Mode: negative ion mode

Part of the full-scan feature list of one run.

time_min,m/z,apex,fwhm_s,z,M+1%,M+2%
20.37,431.120,7.7e3,11,1,16,-
20.37,774.106,5.2e3,16,1,36,67
20.37,576.117,4.7e3,18,1,26,-
20.37,385.115,3.7e3,16,1,23,-
20.37,277.068,3.5e3,16,2,17,-
20.37,590.112,2.7e3,14,-,-,-
20.41,609.148,9.7e3,52,1,32,-
20.44,908.233,3.8e3,16,1,44,-
20.44,579.231,2.9e3,16,-,-,-
20.48,872.243,1.3e4,12,1,49,10
20.48,886.259,2.9e3,12,-,-,-
20.48,894.225,2.3e3,12,-,-,-
20.51,839.275,3.5e3,11,1,60,-
20.51,619.021,2.9e3,18,-,-,-
20.51,623.199,2.7e3,9,-,-,-
20.51,456.995,2.2e3,18,-,-,-
20.54,485.178,7.1e3,14,1,31,-
20.54,663.028,3.6e3,18,-,-,-
20.54,433.014,3.5e3,13,-,-,-
20.54,435.012,3.5e3,18,-,-,-
20.54,391.044,3.0e3,16,-,-,-
20.54,557.051,2.7e3,18,-,-,-
20.54,657.011,2.5e3,18,-,-,-
20.54,720.211,2.1e3,16,-,-,-
20.57,702.199,2.8e4,18,1,36,7
20.57,595.040,2.5e4,18,1,26,59
20.57,399.094,2.3e4,13,1,16,-
20.57,176.544,2.1e4,13,2,17,-
20.57,483.046,1.2e4,18,1,22,-
20.57,724.181,1.1e4,18,1,35,-
20.57,117.697,9.6e3,13,-,-,-
20.57,411.047,8.3e3,18,1,19,36
20.57,353.593,8.2e3,11,-,-,-
20.57,389.065,8.1e3,15,-,-,-
20.57,967.488,6.8e3,15,1,52,-
20.57,315.109,6.2e3,22,-,-,-
20.57,437.042,5.7e3,18,1,17,-
20.57,443.058,5.0e3,15,-,-,-
20.57,551.034,4.7e3,20,-,-,-
20.57,235.731,3.9e3,9,-,-,-
